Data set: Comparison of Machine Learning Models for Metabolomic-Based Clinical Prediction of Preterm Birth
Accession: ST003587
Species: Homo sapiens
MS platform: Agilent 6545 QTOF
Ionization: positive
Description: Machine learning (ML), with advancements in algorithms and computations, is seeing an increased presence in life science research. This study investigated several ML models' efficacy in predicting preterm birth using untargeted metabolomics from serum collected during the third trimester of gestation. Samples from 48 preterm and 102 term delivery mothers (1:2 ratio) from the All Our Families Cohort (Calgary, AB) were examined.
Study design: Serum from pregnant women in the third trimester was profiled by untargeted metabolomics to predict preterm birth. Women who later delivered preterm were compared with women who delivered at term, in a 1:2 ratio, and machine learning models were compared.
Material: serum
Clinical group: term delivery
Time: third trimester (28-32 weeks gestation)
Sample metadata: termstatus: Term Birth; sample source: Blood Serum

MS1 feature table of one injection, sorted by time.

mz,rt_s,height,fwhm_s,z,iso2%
456.352,514,5.8e2,11,-,-
473.145,514,2.3e3,8,1,-
265.572,514,6.9e2,8,-,-
495.127,514,6.4e2,8,-,-
451.163,515,1.9e3,8,1,29
519.313,515,6.2e2,11,-,-
489.110,515,5.2e2,8,-,-
321.167,515,2.1e3,4,1,-
186.185,515,9.7e2,3,-,-
615.883,515,5.8e2,10,-,-
305.171,515,5.1e2,12,-,-
563.339,515,5.0e2,8,-,-
491.299,515,6.9e2,18,-,-
315.156,515,6.8e2,4,-,-
415.210,516,7.3e2,4,-,-
249.146,516,6.7e2,6,-,-
323.146,516,1.3e3,4,-,-
347.182,517,7.3e2,4,-,-
286.143,517,1.4e3,4,1,-
353.193,517,6.2e2,5,-,-
195.583,517,5.7e2,4,-,-
308.125,518,2.3e3,3,1,-
128.951,518,1.7e3,118,-,-
593.869,518,5.1e2,10,-,-
571.856,518,5.1e2,12,-,-
615.381,518,7.3e2,11,-,-
350.986,519,2.2e3,4,-,-
469.286,519,7.9e2,13,-,-
348.989,519,2.0e3,5,-,-
239.125,519,1.1e3,4,-,-
327.007,519,7.0e2,6,-,-
317.135,519,6.0e2,3,-,-
98.984,519,6.0e2,6,-,-
352.983,519,5.7e2,5,-,-
289.177,520,8.2e2,4,-,-
329.004,520,6.2e2,5,-,-
373.255,520,1.3e3,6,-,-
339.213,520,8.6e2,5,-,-
571.354,520,8.3e2,11,-,-
417.224,520,7.3e2,4,-,-
255.195,521,8.0e2,7,-,-
269.172,521,2.7e3,3,1,-
221.151,521,2.5e3,10,-,-
345.203,521,1.1e3,4,-,-
184.591,521,1.0e3,4,-,-
327.156,521,6.4e2,5,-,-
447.273,522,1.2e3,15,-,-
271.189,522,9.6e2,4,-,-
258.279,522,6.1e2,7,-,-
237.184,522,5.8e2,7,-,-
257.174,522,1.2e3,4,-,-
517.276,522,1.2e3,4,1,-
361.257,523,2.5e3,3,1,-
343.247,523,2.3e3,3,-,-
277.141,523,9.9e2,5,-,-
200.106,523,9.7e2,3,-,-
164.078,523,9.0e2,3,-,-
422.783,523,5.4e2,13,-,-
425.261,523,1.3e3,12,2,-
475.286,523,6.3e2,8,-,-
549.843,523,5.2e2,11,-,-
265.141,523,2.0e3,3,-,-
341.157,524,5.4e2,4,-,-
344.250,524,5.2e2,3,-,-
293.135,524,1.0e3,4,-,-
664.422,524,9.0e2,6,-,-
324.216,524,8.8e2,3,-,-
304.299,524,7.1e2,4,-,-
783.505,524,5.0e2,9,-,-
363.177,524,3.6e3,4,1,-
195.583,524,2.8e3,4,2,-
179.107,525,6.6e2,4,-,-
527.328,525,8.3e2,13,-,-
355.148,525,6.7e2,4,-,-
235.167,525,1.4e3,4,-,-
403.248,526,1.6e3,13,-,-
188.070,526,9.6e2,3,-,-
263.157,526,6.5e2,3,-,-
379.171,526,6.1e2,4,-,-
433.254,526,5.2e2,12,-,-
122.096,526,1.1e3,6,-,-
739.479,527,9.1e2,11,1,-
329.229,528,3.7e3,5,1,-
183.175,528,5.1e2,3,-,-
237.146,528,7.0e2,4,-,-
351.215,528,1.4e3,4,-,-
407.182,528,1.4e3,4,1,-
381.234,528,1.4e3,12,2,-
313.164,528,1.2e3,4,-,-
403.749,528,7.0e2,12,-,-
221.117,528,5.5e2,3,-,-
426.299,528,5.2e2,5,-,-
386.252,529,1.7e3,4,1,-
393.285,529,7.2e2,3,-,-
369.226,529,6.5e2,3,-,-
376.258,529,5.5e2,5,-,-
295.153,529,1.2e3,4,-,-
505.316,529,6.0e2,13,-,-
347.218,529,5.8e2,5,-,-
331.140,529,7.2e2,5,-,-
468.307,529,5.2e2,3,-,-
453.244,530,1.9e3,4,1,-
163.586,530,1.5e3,4,-,-
431.261,530,8.4e2,5,-,-
357.203,530,8.2e2,5,-,-
695.454,530,1.9e3,12,1,-
241.573,530,5.4e2,4,-,-
471.144,531,7.7e2,3,-,-
336.163,531,5.5e2,2,-,-
172.169,531,2.5e3,4,1,-
404.219,531,1.6e3,3,-,-
432.250,531,1.1e3,4,-,-
823.377,531,7.6e2,3,1,-
233.587,531,3.6e3,3,2,-
160.562,531,1.1e3,4,-,-
359.221,531,7.3e2,13,-,-
299.221,531,5.6e2,4,-,-
242.573,531,5.5e2,3,-,-
254.100,532,2.3e3,4,2,-
425.148,532,1.1e3,3,-,-
181.076,532,6.4e2,3,-,-
234.148,532,8.6e2,4,-,-
483.302,532,5.7e2,12,2,-
651.428,533,3.0e3,11,1,-
564.347,534,5.8e2,14,-,-
646.472,534,5.2e2,12,-,-
274.180,535,8.8e2,5,-,-
449.213,535,8.1e2,4,-,-
267.193,535,6.4e2,4,-,-
461.289,535,5.7e2,7,-,-
325.161,535,2.9e3,4,1,-
319.187,535,2.4e3,11,1,-
363.177,535,1.7e3,5,-,-
317.172,535,1.1e3,5,-,-
375.213,535,5.2e2,5,-,-
296.162,535,2.2e3,5,1,-
247.167,536,3.2e3,5,1,-
251.198,536,1.7e3,5,1,-
267.156,536,9.1e2,4,-,-
70.012,536,8.6e2,44,-,-
276.195,536,1.5e3,3,-,-
285.107,536,1.1e3,2,-,-
281.208,536,1.0e3,4,-,-
289.138,536,9.2e2,3,-,-
351.177,536,8.7e2,5,-,-
297.110,536,8.6e2,4,-,-
602.446,536,7.1e2,10,-,-
203.102,536,6.6e2,2,-,-
197.084,536,6.2e2,4,-,-
501.176,536,5.5e2,3,-,-
323.146,536,3.5e3,8,1,-
569.328,536,2.0e3,3,1,-
140.068,536,7.4e2,6,-,-
405.223,536,6.8e2,5,-,-
226.951,536,6.6e2,2,-,-
285.146,536,6.4e2,4,-,-
90.976,536,6.0e2,4,-,-
295.111,536,5.9e2,4,-,-
313.234,536,5.5e2,3,-,-
283.152,536,5.3e2,4,-,-
497.271,537,3.7e3,4,1,-
411.204,537,2.2e3,3,1,-
299.081,537,1.8e3,4,-,-
271.086,537,1.5e3,4,-,-
238.111,537,1.1e3,4,-,-
323.182,537,6.8e2,6,-,-
244.128,537,6.6e2,4,-,-
243.090,537,5.3e2,3,-,-
341.156,537,2.5e3,6,1,-
353.193,537,1.4e3,5,-,-
278.208,537,1.3e3,5,-,-
331.149,537,8.2e2,3,-,-
333.166,537,8.0e2,3,-,-
306.206,537,5.3e2,3,-,-
254.083,537,5.1e2,3,-,-
324.217,537,5.0e2,3,-,-
241.177,537,2.3e3,4,-,-
447.196,537,6.3e2,2,-,-
608.404,538,1.1e3,10,-,-
380.254,538,8.4e2,7,-,-
517.844,538,5.2e2,12,-,-
303.192,538,5.1e2,7,-,-
465.245,538,2.2e3,3,1,-
645.322,538,8.0e2,3,-,-
191.179,538,6.8e2,8,-,-
209.190,538,1.6e3,4,-,-
623.341,538,7.0e2,3,-,-
420.258,538,6.9e2,3,-,-
395.230,539,1.0e3,4,1,-
520.822,539,7.8e2,12,-,-
261.145,539,5.9e2,6,-,-
622.388,539,5.7e2,15,2,-
494.252,540,3.1e3,3,1,-
188.144,540,2.5e3,3,-,-
846.440,540,1.1e3,3,1,-
281.138,540,9.4e2,4,-,-
558.420,540,7.9e2,11,-,-
227.083,540,1.6e3,4,2,-
514.315,540,1.5e3,5,1,-
520.321,540,1.1e3,13,-,-
